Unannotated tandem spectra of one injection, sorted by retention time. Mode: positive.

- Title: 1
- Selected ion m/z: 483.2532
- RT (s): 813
123.041 / 23.6
137.057 / 18.5
151.040 / 12.1
161.093 / 12.1
181.084 / 24.4
183.063 / 13.9
197.078 / 18.2
223.093 / 11.5
227.088 / 13.7
237.111 / 30.8
251.099 / 11.5
251.128 / 15.8
295.147 / 23.1
297.141 / 17.4
351.179 / 14.7
375.230 / 14.2
398.192 / 11.3
481.208 / 36.7
481.245 / 88.2
481.306 / 14.7
481.453 / 12.3
483.256 / 100.0
$$$$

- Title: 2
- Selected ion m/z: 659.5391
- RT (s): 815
85.104 / 12.2
121.066 / 9.6
123.038 / 10.6
139.074 / 15.2
163.076 / 11.6
205.159 / 12.7
212.072 / 10.6
269.219 / 11.6
299.149 / 9.4
309.171 / 17.5
311.156 / 10.4
333.208 / 11.4
385.174 / 10.6
463.356 / 51.7
599.544 / 16.5
614.048 / 11.1
655.604 / 17.2
656.497 / 11.4
657.321 / 10.9
657.517 / 22.8
657.562 / 28.9
659.537 / 100.0
$$$$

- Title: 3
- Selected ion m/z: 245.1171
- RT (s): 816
103.054 / 11.0
115.962 / 7.2
119.006 / 12.7
124.090 / 35.7
131.048 / 18.9
132.053 / 11.0
143.969 / 11.7
157.031 / 11.0
161.968 / 20.6
167.110 / 11.0
172.057 / 10.7
179.979 / 8.9
186.990 / 10.3
189.052 / 60.8
193.874 / 13.1
203.030 / 15.5
220.866 / 7.9
226.185 / 20.6
229.041 / 10.0
231.882 / 5.8
238.873 / 7.9
245.120 / 100.0
$$$$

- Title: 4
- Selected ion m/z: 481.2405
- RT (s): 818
97.067 / 35.7
121.028 / 25.7
123.040 / 66.4
125.020 / 44.3
163.073 / 32.1
177.097 / 30.0
181.085 / 100.0
187.026 / 25.0
223.094 / 25.7
237.109 / 64.3
291.173 / 33.6
293.134 / 26.4
311.152 / 29.3
323.148 / 47.1
324.310 / 30.0
351.180 / 27.1
421.223 / 35.0
431.818 / 37.2
439.161 / 35.0
462.472 / 25.7
479.226 / 72.1
479.315 / 30.7
$$$$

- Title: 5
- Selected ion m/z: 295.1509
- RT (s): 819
99.082 / 7.7
109.104 / 7.0
111.004 / 7.5
111.068 / 5.5
122.061 / 5.9
123.043 / 16.8
137.057 / 10.4
153.091 / 6.2
166.116 / 6.5
183.063 / 5.2
191.084 / 5.2
195.099 / 18.3
210.043 / 5.7
221.114 / 5.2
233.115 / 5.9
235.100 / 6.5
235.134 / 21.7
236.127 / 8.3
237.110 / 23.0
293.129 / 18.8
293.157 / 8.2
295.148 / 100.0
$$$$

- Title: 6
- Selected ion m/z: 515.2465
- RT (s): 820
93.068 / 19.1
121.066 / 15.3
124.048 / 31.3
137.050 / 20.8
139.074 / 19.1
141.058 / 26.3
167.037 / 16.1
177.090 / 24.2
206.960 / 18.2
207.912 / 16.1
209.080 / 16.1
213.113 / 18.2
225.041 / 16.5
243.055 / 16.9
259.095 / 35.6
337.185 / 16.1
341.164 / 24.6
380.315 / 16.5
391.202 / 16.1
513.263 / 63.6
513.461 / 20.8
515.244 / 100.0
$$$$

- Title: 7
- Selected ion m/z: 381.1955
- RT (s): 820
76.996 / 9.4
121.062 / 19.6
165.086 / 14.5
181.090 / 9.1
187.038 / 9.1
210.079 / 9.8
221.124 / 16.1
223.090 / 8.7
229.088 / 18.1
243.061 / 8.7
245.076 / 8.7
257.084 / 11.6
259.109 / 9.1
275.157 / 9.6
297.145 / 9.4
313.144 / 100.0
314.148 / 35.3
319.231 / 13.4
323.188 / 9.4
379.172 / 22.1
379.210 / 17.4
381.191 / 78.8
$$$$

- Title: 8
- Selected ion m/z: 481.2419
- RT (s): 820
93.067 / 14.4
113.060 / 18.0
121.063 / 26.4
123.003 / 14.1
123.039 / 25.3
137.056 / 19.7
181.086 / 18.0
207.096 / 15.5
235.137 / 14.1
237.103 / 30.6
239.046 / 13.0
249.107 / 35.9
251.069 / 42.6
251.124 / 13.7
273.145 / 13.4
291.242 / 15.5
295.149 / 23.9
425.184 / 16.6
478.266 / 21.8
479.218 / 66.2
479.307 / 38.0
481.237 / 100.0
$$$$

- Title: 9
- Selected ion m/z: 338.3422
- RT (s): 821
79.056 / 15.0
105.067 / 15.0
126.061 / 17.9
140.117 / 19.9
142.119 / 13.8
149.121 / 13.8
153.124 / 15.0
162.051 / 15.0
163.147 / 14.6
190.061 / 17.5
207.100 / 13.8
209.067 / 15.0
219.209 / 15.4
235.125 / 17.1
239.096 / 13.4
240.231 / 24.0
248.896 / 17.1
251.152 / 17.5
254.245 / 16.7
295.155 / 19.5
303.302 / 19.9
338.346 / 100.0
$$$$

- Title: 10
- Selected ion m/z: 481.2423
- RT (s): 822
107.009 / 14.8
123.041 / 20.1
181.082 / 26.1
224.223 / 18.7
249.116 / 41.3
251.070 / 34.3
271.114 / 17.0
279.117 / 24.4
282.156 / 18.4
311.145 / 16.3
317.156 / 19.4
339.176 / 14.8
409.201 / 15.6
443.034 / 14.5
455.820 / 15.2
465.219 / 16.6
478.220 / 15.2
478.291 / 14.8
478.331 / 17.3
479.234 / 28.6
479.365 / 15.2
481.246 / 100.0
$$$$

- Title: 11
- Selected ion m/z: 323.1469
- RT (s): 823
123.043 / 3.5
128.062 / 4.4
139.111 / 3.7
147.052 / 3.7
171.078 / 3.5
177.095 / 4.4
189.128 / 3.7
193.085 / 5.7
213.055 / 4.3
239.070 / 4.0
263.127 / 3.7
265.109 / 3.9
271.099 / 7.2
281.079 / 40.4
282.084 / 6.6
297.117 / 4.5
299.091 / 6.2
321.135 / 9.0
321.163 / 5.0
321.209 / 6.3
321.262 / 3.7
323.150 / 100.0
$$$$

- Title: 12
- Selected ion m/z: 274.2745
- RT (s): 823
90.975 / 6.6
95.088 / 9.0
121.968 / 6.4
123.042 / 8.0
149.026 / 9.9
153.976 / 6.1
172.070 / 18.9
173.082 / 7.6
185.008 / 7.1
202.087 / 11.1
206.038 / 4.7
224.105 / 7.1
225.106 / 6.8
230.016 / 6.1
231.098 / 7.1
256.262 / 7.1
257.136 / 7.8
271.872 / 4.2
274.277 / 100.0
$$$$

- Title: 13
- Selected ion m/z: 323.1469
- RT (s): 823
134.975 / 3.7
179.067 / 5.1
192.873 / 4.2
193.090 / 4.7
198.069 / 3.2
205.066 / 3.5
213.053 / 5.2
225.051 / 5.4
234.158 / 3.1
239.067 / 4.4
251.071 / 3.7
261.894 / 4.6
263.135 / 4.8
265.103 / 13.6
280.074 / 3.6
281.079 / 41.6
282.081 / 8.4
295.144 / 4.3
321.136 / 9.5
321.167 / 15.2
321.240 / 3.2
323.148 / 100.0
$$$$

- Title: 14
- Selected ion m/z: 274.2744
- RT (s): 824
88.076 / 4.8
115.968 / 3.4
123.081 / 3.0
124.086 / 3.4
138.953 / 4.5
144.081 / 4.7
172.078 / 4.7
184.075 / 3.4
185.115 / 5.0
202.090 / 10.3
203.092 / 3.3
212.235 / 5.0
217.086 / 4.1
221.154 / 5.1
229.101 / 3.1
255.254 / 9.2
256.134 / 4.2
256.259 / 5.1
257.138 / 3.7
274.277 / 100.0
$$$$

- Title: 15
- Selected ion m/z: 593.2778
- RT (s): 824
123.041 / 83.9
179.071 / 62.4
197.084 / 57.0
207.096 / 58.1
223.065 / 65.6
237.111 / 51.6
243.065 / 76.3
270.105 / 48.4
307.231 / 60.2
311.142 / 58.1
363.285 / 51.6
431.186 / 61.3
433.196 / 59.1
449.114 / 47.3
460.219 / 82.8
533.253 / 48.4
590.308 / 59.1
590.446 / 54.9
591.244 / 72.1
591.319 / 68.9
591.368 / 100.0
591.436 / 83.9
$$$$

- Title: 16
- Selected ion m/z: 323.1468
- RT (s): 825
137.050 / 5.7
139.055 / 6.8
177.087 / 7.0
215.067 / 6.2
217.053 / 9.0
225.075 / 8.7
227.069 / 9.6
234.119 / 6.6
239.072 / 25.0
241.046 / 11.4
254.096 / 13.0
263.132 / 6.0
265.107 / 7.3
271.096 / 5.8
277.137 / 5.8
279.915 / 7.1
281.078 / 42.3
282.083 / 20.1
285.112 / 9.6
299.094 / 8.5
321.170 / 24.0
323.144 / 100.0
$$$$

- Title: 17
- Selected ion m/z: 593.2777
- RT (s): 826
102.091 / 18.5
116.072 / 19.4
123.040 / 45.8
219.174 / 17.2
255.120 / 19.8
259.097 / 17.2
263.132 / 17.2
293.141 / 20.3
295.140 / 18.5
307.193 / 19.4
310.317 / 19.8
346.147 / 21.6
429.181 / 25.6
434.267 / 21.1
445.195 / 25.6
459.208 / 23.8
462.249 / 20.7
463.213 / 19.4
533.267 / 24.7
590.503 / 27.3
591.302 / 100.0
591.412 / 27.3
$$$$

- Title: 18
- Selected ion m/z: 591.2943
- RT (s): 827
123.044 / 26.5
137.058 / 16.8
160.109 / 13.7
265.144 / 16.8
271.116 / 16.2
279.159 / 14.3
310.307 / 30.8
403.218 / 18.1
445.226 / 15.3
447.213 / 25.2
459.211 / 17.8
460.233 / 23.4
462.234 / 26.5
561.286 / 16.8
588.554 / 66.7
589.105 / 27.7
589.279 / 22.1
589.337 / 24.6
589.410 / 19.9
589.453 / 21.8
589.558 / 17.1
591.297 / 100.0
$$$$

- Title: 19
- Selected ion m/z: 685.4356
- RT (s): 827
94.038 / 17.7
109.099 / 18.1
175.141 / 20.7
181.909 / 16.9
197.077 / 23.2
211.097 / 19.0
267.185 / 15.2
285.312 / 19.8
290.218 / 16.0
319.139 / 22.8
325.207 / 17.7
365.187 / 16.0
369.139 / 17.7
382.663 / 15.6
391.179 / 16.9
398.428 / 16.9
399.191 / 15.6
519.376 / 16.9
548.545 / 16.0
627.581 / 28.3
682.119 / 28.7
685.442 / 100.0
$$$$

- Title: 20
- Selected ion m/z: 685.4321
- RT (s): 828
123.041 / 20.8
187.153 / 12.4
197.081 / 16.3
224.104 / 13.0
267.842 / 13.0
293.151 / 19.2
331.260 / 25.4
340.175 / 19.9
349.159 / 13.4
365.183 / 13.0
369.184 / 13.7
382.188 / 16.6
421.282 / 12.7
495.355 / 14.0
637.312 / 13.4
682.331 / 13.0
682.698 / 15.3
683.332 / 25.4
683.407 / 29.3
683.497 / 21.2
683.549 / 32.9
685.436 / 100.0
$$$$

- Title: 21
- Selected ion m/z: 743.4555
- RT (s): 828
123.043 / 16.9
124.937 / 14.7
135.118 / 14.0
137.056 / 15.0
141.156 / 14.3
148.998 / 22.8
151.075 / 16.9
177.091 / 21.5
213.135 / 15.3
261.184 / 23.8
417.292 / 21.5
439.207 / 16.0
457.401 / 15.3
465.237 / 16.3
468.255 / 15.0
490.233 / 14.3
604.463 / 14.7
617.459 / 39.1
741.395 / 39.1
741.498 / 37.5
741.584 / 27.7
743.466 / 100.0
$$$$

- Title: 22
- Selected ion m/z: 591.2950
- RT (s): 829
123.043 / 35.3
192.116 / 19.9
208.142 / 20.4
210.117 / 23.9
310.316 / 41.3
423.218 / 24.4
428.169 / 23.4
446.214 / 21.4
460.227 / 20.4
465.190 / 22.4
475.213 / 23.4
490.241 / 34.3
534.266 / 43.3
587.543 / 33.8
588.295 / 32.8
588.553 / 100.0
589.293 / 44.3
589.377 / 26.9
589.415 / 29.3
589.451 / 23.9
589.514 / 20.4
591.297 / 51.8
$$$$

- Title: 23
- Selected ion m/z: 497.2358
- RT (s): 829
123.041 / 100.0
137.057 / 30.9
137.093 / 29.9
181.049 / 26.8
205.121 / 24.2
207.095 / 29.9
215.787 / 28.3
235.126 / 43.3
237.116 / 23.7
255.116 / 37.1
307.113 / 23.2
364.783 / 27.8
369.178 / 27.3
421.184 / 31.4
426.776 / 28.9
489.800 / 51.6
494.303 / 31.4
494.355 / 27.3
495.220 / 76.3
495.250 / 53.1
495.319 / 23.7
497.235 / 51.0
$$$$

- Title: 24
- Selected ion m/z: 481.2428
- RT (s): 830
165.098 / 22.6
173.020 / 22.0
175.042 / 28.6
176.087 / 26.2
195.095 / 37.5
209.084 / 34.5
223.099 / 33.9
236.105 / 26.8
237.066 / 30.3
237.112 / 26.8
249.148 / 29.2
251.072 / 25.0
251.101 / 28.6
252.074 / 22.6
293.171 / 23.2
411.238 / 33.9
419.195 / 23.2
421.207 / 25.6
464.454 / 27.4
478.355 / 29.2
479.224 / 100.0
479.300 / 36.3
$$$$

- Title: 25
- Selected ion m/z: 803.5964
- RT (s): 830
157.115 / 4.0
165.088 / 3.8
179.103 / 6.7
182.089 / 4.9
199.034 / 4.1
223.093 / 6.7
285.125 / 3.8
291.117 / 4.9
535.249 / 4.0
543.255 / 4.2
567.696 / 4.3
640.360 / 4.2
786.823 / 4.0
799.505 / 4.4
799.609 / 3.8
799.719 / 10.6
801.387 / 4.7
801.446 / 4.8
801.597 / 4.2
801.658 / 5.9
801.729 / 3.8
803.593 / 100.0
$$$$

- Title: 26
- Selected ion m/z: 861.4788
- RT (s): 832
149.948 / 3.4
230.997 / 5.1
237.111 / 4.6
270.983 / 3.9
288.996 / 3.5
301.210 / 4.7
351.186 / 4.7
537.394 / 12.2
549.137 / 3.2
561.282 / 3.6
583.249 / 13.5
584.270 / 2.9
605.230 / 20.3
606.238 / 3.2
797.731 / 3.7
857.465 / 3.5
857.715 / 4.5
858.682 / 5.4
859.189 / 4.2
859.408 / 3.7
859.679 / 4.2
861.477 / 100.0
$$$$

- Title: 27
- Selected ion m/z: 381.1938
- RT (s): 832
123.044 / 12.6
135.079 / 10.6
137.054 / 12.6
139.079 / 14.9
163.070 / 17.3
165.060 / 11.9
181.086 / 27.5
197.101 / 9.9
209.077 / 24.3
215.035 / 9.9
244.111 / 15.3
251.090 / 21.0
257.082 / 38.4
269.134 / 17.6
313.146 / 100.0
314.159 / 10.9
321.170 / 11.1
338.337 / 10.4
379.169 / 66.6
379.207 / 39.6
379.252 / 16.8
381.191 / 67.6
$$$$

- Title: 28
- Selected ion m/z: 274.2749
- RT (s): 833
80.949 / 2.9
88.983 / 2.5
106.082 / 3.5
124.039 / 3.0
128.044 / 3.4
135.080 / 3.4
144.081 / 5.0
153.069 / 3.7
160.083 / 3.4
174.986 / 1.7
175.106 / 4.6
187.061 / 2.9
202.081 / 2.2
211.065 / 2.6
226.085 / 1.2
227.083 / 1.6
235.168 / 3.5
256.120 / 3.0
256.143 / 3.9
256.264 / 6.7
272.079 / 3.7
274.276 / 100.0
$$$$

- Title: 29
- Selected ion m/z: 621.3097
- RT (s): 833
83.010 / 6.5
164.934 / 7.1
212.913 / 7.5
286.938 / 6.8
331.117 / 6.4
431.181 / 5.8
432.188 / 8.2
447.217 / 6.2
458.181 / 6.7
460.218 / 12.6
461.245 / 14.0
473.220 / 6.5
533.253 / 5.7
561.292 / 26.6
562.296 / 10.2
593.308 / 6.9
618.377 / 6.8
618.489 / 6.0
619.313 / 15.6
619.390 / 12.9
619.447 / 8.2
621.307 / 100.0
$$$$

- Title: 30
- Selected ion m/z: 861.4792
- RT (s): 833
180.117 / 2.3
182.974 / 1.8
198.964 / 3.0
286.983 / 2.4
317.202 / 1.7
324.045 / 1.8
329.024 / 6.4
331.025 / 4.1
373.110 / 1.9
479.261 / 1.8
541.103 / 2.9
583.248 / 9.6
605.237 / 12.3
605.967 / 1.8
606.246 / 3.9
757.729 / 1.9
763.502 / 1.9
803.598 / 1.8
857.636 / 2.0
859.439 / 1.8
859.474 / 1.8
861.477 / 100.0
$$$$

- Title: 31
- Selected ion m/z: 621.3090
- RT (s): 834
117.960 / 8.5
313.175 / 7.0
315.301 / 8.1
323.146 / 9.5
327.135 / 13.6
380.955 / 8.5
395.169 / 9.5
403.203 / 9.1
416.216 / 7.8
431.187 / 9.0
444.255 / 7.1
451.235 / 7.0
460.225 / 20.3
471.222 / 8.5
533.259 / 7.6
561.285 / 27.1
562.297 / 8.5
572.018 / 7.5
619.098 / 13.8
619.377 / 13.1
619.448 / 8.3
621.307 / 100.0
$$$$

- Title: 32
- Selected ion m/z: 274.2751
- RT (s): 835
80.947 / 4.7
81.944 / 5.3
90.973 / 2.6
107.966 / 5.4
115.055 / 4.9
165.075 / 8.1
172.078 / 6.0
184.075 / 4.3
185.048 / 6.0
187.064 / 5.6
202.079 / 4.3
212.068 / 6.5
212.235 / 4.6
226.079 / 4.7
230.249 / 7.1
231.006 / 2.6
256.132 / 4.1
272.197 / 2.4
274.278 / 100.0
$$$$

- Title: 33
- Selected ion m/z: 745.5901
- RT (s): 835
95.085 / 27.0
121.100 / 17.5
123.045 / 18.3
135.116 / 21.7
148.996 / 42.6
161.131 / 27.4
172.123 / 16.3
225.109 / 17.9
239.097 / 26.6
260.098 / 18.6
296.145 / 20.9
333.205 / 24.3
339.306 / 17.9
465.237 / 22.4
467.247 / 24.3
618.445 / 20.5
619.464 / 23.6
716.378 / 20.2
743.464 / 100.0
743.526 / 20.5
743.617 / 26.6
745.587 / 44.1
$$$$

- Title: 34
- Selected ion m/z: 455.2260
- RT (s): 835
123.041 / 68.8
123.115 / 17.8
131.067 / 22.6
137.064 / 25.5
138.070 / 19.2
165.056 / 18.8
181.080 / 58.6
187.040 / 36.1
193.046 / 17.3
250.095 / 22.1
267.120 / 31.7
277.142 / 16.8
278.140 / 26.9
295.147 / 20.7
309.110 / 20.2
327.145 / 19.7
341.148 / 18.8
365.190 / 23.6
412.669 / 19.2
453.211 / 100.0
453.335 / 32.7
455.226 / 74.5
$$$$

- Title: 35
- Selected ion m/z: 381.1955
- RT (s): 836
121.063 / 23.5
123.048 / 14.0
125.026 / 14.9
137.057 / 21.9
181.087 / 20.3
195.100 / 25.4
196.064 / 14.9
209.072 / 46.3
215.068 / 20.0
221.151 / 14.9
223.097 / 15.9
233.166 / 13.6
237.118 / 19.0
257.083 / 40.3
303.138 / 23.8
313.143 / 100.0
314.150 / 32.4
321.163 / 23.2
363.178 / 21.3
379.179 / 35.9
379.285 / 13.0
381.193 / 76.2
$$$$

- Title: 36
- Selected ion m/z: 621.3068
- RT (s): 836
167.070 / 8.9
181.077 / 9.0
220.099 / 7.9
259.090 / 7.6
326.125 / 9.3
351.186 / 6.7
405.087 / 6.5
433.195 / 7.9
433.242 / 7.8
445.196 / 12.9
447.219 / 7.2
459.221 / 8.5
460.224 / 21.0
561.280 / 18.6
593.282 / 11.4
618.475 / 7.8
618.597 / 6.7
619.084 / 6.9
619.344 / 9.9
619.380 / 7.1
619.440 / 10.0
621.308 / 100.0
$$$$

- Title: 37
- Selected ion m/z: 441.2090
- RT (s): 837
93.069 / 9.0
121.060 / 9.5
123.039 / 19.7
125.020 / 8.8
137.059 / 15.0
139.076 / 9.0
172.119 / 9.7
179.065 / 17.6
181.086 / 12.8
197.079 / 23.8
236.142 / 8.8
237.106 / 13.5
251.125 / 21.9
253.154 / 10.7
350.190 / 13.3
355.213 / 9.3
367.182 / 15.7
399.284 / 10.7
403.187 / 9.5
439.201 / 15.4
439.272 / 22.6
441.207 / 100.0
$$$$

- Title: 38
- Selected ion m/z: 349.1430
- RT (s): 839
82.067 / 4.4
107.048 / 5.0
115.968 / 4.5
123.081 / 8.3
163.071 / 4.7
177.085 / 3.3
179.142 / 10.9
192.111 / 4.2
211.078 / 5.1
215.021 / 3.8
233.112 / 5.8
237.109 / 4.4
243.078 / 5.4
266.009 / 3.2
293.140 / 4.4
293.209 / 13.3
331.198 / 4.2
347.135 / 3.6
347.177 / 11.6
347.214 / 6.1
347.261 / 26.8
349.140 / 100.0
$$$$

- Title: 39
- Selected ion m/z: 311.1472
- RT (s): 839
81.032 / 16.4
90.974 / 8.9
109.070 / 9.4
119.050 / 9.2
125.024 / 11.4
137.057 / 19.6
139.075 / 10.1
141.991 / 7.7
156.090 / 8.5
163.076 / 8.0
166.162 / 9.7
181.086 / 38.4
193.158 / 12.8
195.092 / 10.6
237.115 / 19.1
239.130 / 12.3
251.132 / 8.9
252.155 / 13.3
283.093 / 8.7
309.134 / 43.5
309.213 / 8.0
311.149 / 100.0
$$$$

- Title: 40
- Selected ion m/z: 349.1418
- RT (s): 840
123.043 / 8.0
124.090 / 7.7
163.077 / 6.1
179.099 / 12.4
209.078 / 6.1
221.092 / 5.4
221.122 / 5.4
235.133 / 7.8
263.159 / 5.2
273.135 / 9.2
291.119 / 6.3
291.166 / 10.4
291.196 / 11.0
292.249 / 7.8
293.137 / 8.4
309.295 / 5.1
322.001 / 6.3
333.200 / 5.1
347.138 / 13.9
347.193 / 11.6
347.250 / 10.9
349.146 / 100.0
$$$$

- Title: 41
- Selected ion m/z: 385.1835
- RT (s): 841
81.031 / 21.9
102.054 / 15.8
112.053 / 15.4
123.041 / 91.1
124.044 / 13.8
125.018 / 31.6
136.048 / 28.7
137.056 / 100.0
178.096 / 21.5
181.083 / 29.2
197.078 / 20.2
197.123 / 15.8
235.165 / 23.5
237.113 / 27.9
247.964 / 19.0
249.117 / 14.6
255.125 / 33.2
315.017 / 15.4
338.327 / 18.2
383.169 / 61.5
383.213 / 48.6
383.272 / 18.2
$$$$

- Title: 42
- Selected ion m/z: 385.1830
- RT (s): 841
107.048 / 17.2
115.078 / 12.6
116.074 / 13.3
121.061 / 19.0
123.039 / 66.8
137.057 / 19.3
138.069 / 23.2
151.038 / 12.3
164.086 / 12.3
179.078 / 25.6
183.061 / 33.4
208.074 / 15.1
235.134 / 26.2
237.105 / 34.0
253.107 / 15.7
295.154 / 17.2
327.150 / 16.0
338.349 / 17.8
383.167 / 66.8
383.214 / 17.5
383.330 / 12.3
385.184 / 100.0
$$$$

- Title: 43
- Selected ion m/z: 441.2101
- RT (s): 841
123.039 / 42.8
137.060 / 54.6
153.049 / 63.8
167.039 / 35.3
177.093 / 34.4
181.083 / 44.5
191.011 / 37.0
193.123 / 76.5
195.097 / 32.8
197.079 / 68.9
209.072 / 39.5
235.127 / 42.0
237.114 / 42.8
253.106 / 39.5
253.139 / 42.8
277.141 / 34.4
295.172 / 41.2
311.148 / 72.3
335.125 / 55.4
380.214 / 61.3
438.368 / 34.4
439.223 / 100.0
$$$$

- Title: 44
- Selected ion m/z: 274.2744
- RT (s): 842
88.076 / 4.2
95.085 / 5.4
102.087 / 8.6
106.085 / 7.9
115.074 / 2.4
160.084 / 4.7
176.071 / 3.3
181.123 / 2.7
184.977 / 5.0
202.084 / 12.0
217.074 / 3.2
226.082 / 5.2
227.088 / 4.1
244.904 / 4.1
253.050 / 4.3
255.160 / 7.8
270.082 / 3.3
274.276 / 100.0
$$$$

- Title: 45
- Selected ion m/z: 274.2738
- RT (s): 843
99.064 / 5.3
102.099 / 5.4
106.085 / 2.6
107.083 / 3.1
169.088 / 4.1
180.109 / 6.8
198.091 / 4.6
202.087 / 10.3
209.147 / 2.4
214.092 / 3.5
226.057 / 5.7
228.078 / 6.5
255.251 / 3.7
256.254 / 5.3
257.137 / 3.9
274.272 / 100.0
$$$$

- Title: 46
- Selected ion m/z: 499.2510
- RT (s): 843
95.086 / 30.6
123.041 / 38.0
165.055 / 21.4
171.033 / 17.0
193.122 / 25.8
195.098 / 55.5
207.061 / 18.8
208.108 / 20.1
237.000 / 17.0
254.145 / 17.0
291.174 / 18.8
295.152 / 23.6
309.131 / 23.6
309.180 / 32.7
311.143 / 20.1
369.189 / 18.3
379.175 / 32.3
496.253 / 18.8
497.173 / 18.8
497.268 / 65.5
497.312 / 33.2
499.258 / 100.0
$$$$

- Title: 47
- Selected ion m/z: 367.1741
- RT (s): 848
123.039 / 11.8
124.049 / 12.2
137.058 / 44.8
151.084 / 18.7
179.068 / 29.9
181.089 / 16.5
189.058 / 14.0
191.068 / 17.4
193.086 / 18.4
197.078 / 22.1
221.120 / 13.4
223.095 / 29.0
223.128 / 19.6
236.097 / 14.3
283.119 / 11.8
296.148 / 12.2
305.173 / 22.1
305.253 / 12.8
309.131 / 12.2
364.998 / 13.1
365.191 / 81.9
367.177 / 100.0
$$$$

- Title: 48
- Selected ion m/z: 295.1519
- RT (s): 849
90.958 / 9.9
111.081 / 8.7
115.963 / 9.0
123.042 / 19.9
137.056 / 11.5
143.072 / 9.9
165.088 / 9.6
177.090 / 11.2
179.069 / 18.9
187.145 / 10.2
192.828 / 10.9
211.085 / 8.7
223.083 / 11.8
235.095 / 15.8
235.134 / 9.0
236.107 / 10.9
237.109 / 56.8
238.110 / 10.9
281.168 / 8.7
293.134 / 35.1
293.169 / 9.3
295.150 / 100.0
$$$$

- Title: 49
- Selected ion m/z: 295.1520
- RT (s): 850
84.013 / 9.7
90.980 / 13.6
123.042 / 13.1
154.961 / 9.9
177.094 / 13.4
178.087 / 11.1
179.062 / 9.1
192.965 / 7.7
195.095 / 16.8
196.110 / 9.9
198.771 / 10.8
213.058 / 11.6
221.074 / 7.4
229.964 / 8.5
235.133 / 7.4
237.105 / 16.2
255.991 / 9.7
263.094 / 7.4
293.109 / 9.1
293.140 / 21.0
293.175 / 8.8
295.149 / 100.0
$$$$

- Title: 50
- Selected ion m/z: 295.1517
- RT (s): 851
107.047 / 6.7
119.083 / 6.7
123.044 / 22.9
137.051 / 7.5
154.077 / 8.1
158.965 / 17.0
163.071 / 10.3
177.088 / 10.1
181.088 / 16.0
195.069 / 9.5
195.099 / 44.9
196.104 / 8.1
205.157 / 7.5
214.000 / 6.7
223.071 / 9.7
235.127 / 23.1
237.113 / 27.7
237.147 / 7.7
251.064 / 6.9
293.141 / 29.6
293.172 / 29.2
295.149 / 100.0
$$$$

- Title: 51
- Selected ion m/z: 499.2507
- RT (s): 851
99.044 / 26.3
121.064 / 27.8
123.041 / 30.6
124.047 / 30.2
125.128 / 18.8
153.059 / 20.0
179.068 / 20.4
180.109 / 26.3
181.084 / 31.0
189.002 / 17.7
193.083 / 21.6
195.100 / 35.3
197.027 / 16.1
223.100 / 24.7
251.127 / 25.5
309.168 / 29.0
324.137 / 20.4
373.129 / 18.4
496.322 / 16.5
497.239 / 32.5
497.275 / 49.0
499.253 / 100.0
$$$$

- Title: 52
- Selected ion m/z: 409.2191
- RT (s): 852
121.027 / 12.3
137.058 / 12.0
147.002 / 11.1
179.065 / 11.1
179.099 / 12.3
199.099 / 11.7
203.105 / 11.1
219.105 / 11.4
223.099 / 12.0
279.161 / 14.5
280.167 / 15.1
291.155 / 16.9
295.180 / 13.5
336.136 / 11.1
347.187 / 16.0
349.168 / 22.8
349.196 / 16.6
353.162 / 17.5
363.176 / 11.7
407.203 / 81.8
407.246 / 49.2
409.223 / 100.0
$$$$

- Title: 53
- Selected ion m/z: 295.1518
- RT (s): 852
121.104 / 7.7
123.038 / 8.2
127.116 / 10.0
158.967 / 16.7
163.082 / 7.9
177.084 / 10.0
178.983 / 8.2
179.066 / 8.0
179.106 / 7.1
181.079 / 7.1
193.085 / 7.9
195.064 / 7.9
195.095 / 7.7
207.101 / 6.9
223.097 / 10.9
235.096 / 10.9
235.128 / 11.1
237.108 / 16.5
248.185 / 8.8
293.134 / 32.8
293.168 / 13.6
295.147 / 100.0
$$$$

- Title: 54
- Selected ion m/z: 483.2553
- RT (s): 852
123.041 / 15.8
169.049 / 8.2
177.088 / 8.2
211.089 / 10.5
221.115 / 17.2
237.075 / 7.7
237.112 / 22.2
249.111 / 8.6
251.128 / 11.5
253.141 / 8.1
267.118 / 9.8
295.118 / 17.0
351.143 / 8.2
367.181 / 8.2
381.177 / 12.5
423.235 / 11.2
436.259 / 9.8
441.309 / 9.3
480.227 / 10.5
480.317 / 10.5
481.239 / 100.0
483.257 / 61.9
$$$$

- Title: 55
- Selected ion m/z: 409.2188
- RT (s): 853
123.043 / 59.5
137.054 / 47.6
169.048 / 22.0
179.067 / 28.6
181.089 / 45.8
193.087 / 24.4
205.089 / 29.8
205.118 / 31.5
209.081 / 31.5
225.077 / 24.4
240.980 / 23.8
241.107 / 29.2
267.109 / 24.4
277.181 / 26.2
283.112 / 25.6
293.173 / 25.0
295.143 / 26.2
305.177 / 66.6
339.166 / 26.2
347.183 / 28.6
407.204 / 100.0
407.237 / 61.3
$$$$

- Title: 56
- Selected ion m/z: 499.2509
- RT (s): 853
111.863 / 15.0
123.042 / 42.5
124.043 / 19.4
137.055 / 16.9
169.092 / 13.6
179.066 / 16.9
181.085 / 38.9
183.064 / 20.0
197.080 / 31.9
205.197 / 12.8
208.124 / 13.1
222.775 / 12.8
237.107 / 26.4
253.109 / 29.2
254.114 / 16.4
255.120 / 18.9
278.146 / 15.6
283.116 / 23.9
311.150 / 14.7
497.239 / 100.0
497.308 / 15.3
499.251 / 68.9
$$$$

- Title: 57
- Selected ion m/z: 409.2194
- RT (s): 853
123.040 / 19.7
179.072 / 8.7
181.130 / 12.4
205.088 / 13.5
221.120 / 15.6
223.093 / 15.6
237.116 / 22.7
237.139 / 10.1
249.147 / 10.6
277.137 / 11.7
307.198 / 9.6
319.228 / 10.3
324.146 / 9.9
348.217 / 10.8
349.158 / 10.1
349.201 / 19.5
389.290 / 8.9
407.013 / 8.9
407.206 / 44.0
407.243 / 35.5
407.280 / 17.2
409.220 / 100.0
$$$$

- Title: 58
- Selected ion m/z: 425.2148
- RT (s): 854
123.040 / 28.8
131.073 / 10.0
137.056 / 14.2
138.068 / 14.6
177.081 / 21.0
179.103 / 16.7
181.082 / 13.9
195.097 / 16.2
237.113 / 21.2
239.121 / 9.6
251.087 / 22.8
252.129 / 11.4
253.061 / 9.4
277.141 / 11.6
295.150 / 18.9
311.140 / 10.3
328.084 / 10.0
351.178 / 10.3
363.212 / 15.1
423.195 / 36.3
423.269 / 13.0
425.220 / 100.0
$$$$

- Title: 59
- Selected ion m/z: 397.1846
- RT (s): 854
80.022 / 12.0
123.041 / 25.9
139.113 / 12.6
179.142 / 12.0
198.992 / 17.8
209.082 / 12.9
237.111 / 16.5
253.139 / 13.3
265.101 / 12.9
267.136 / 13.6
270.112 / 12.6
275.062 / 15.2
281.085 / 15.2
284.037 / 13.3
311.156 / 15.9
317.191 / 14.9
325.122 / 12.3
328.847 / 12.6
337.166 / 20.4
395.168 / 24.9
395.200 / 62.5
397.180 / 100.0
$$$$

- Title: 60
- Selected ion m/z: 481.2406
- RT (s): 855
116.069 / 19.6
121.063 / 23.8
133.100 / 17.8
140.081 / 20.1
153.990 / 17.8
161.096 / 16.8
179.061 / 19.2
181.087 / 19.6
195.099 / 24.8
223.078 / 17.3
227.091 / 22.4
237.111 / 21.5
267.089 / 18.2
291.124 / 18.2
291.155 / 26.6
295.156 / 21.5
351.178 / 18.2
407.186 / 18.2
479.190 / 23.8
479.240 / 32.7
479.271 / 39.3
481.247 / 100.0
$$$$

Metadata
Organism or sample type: Citrus sinensis
Acquired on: maXis 4G
Preparation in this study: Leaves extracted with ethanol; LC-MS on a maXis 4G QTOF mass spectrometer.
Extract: ethanol
Method: maXis 4G LC-MS
Material: leaf
Dataset: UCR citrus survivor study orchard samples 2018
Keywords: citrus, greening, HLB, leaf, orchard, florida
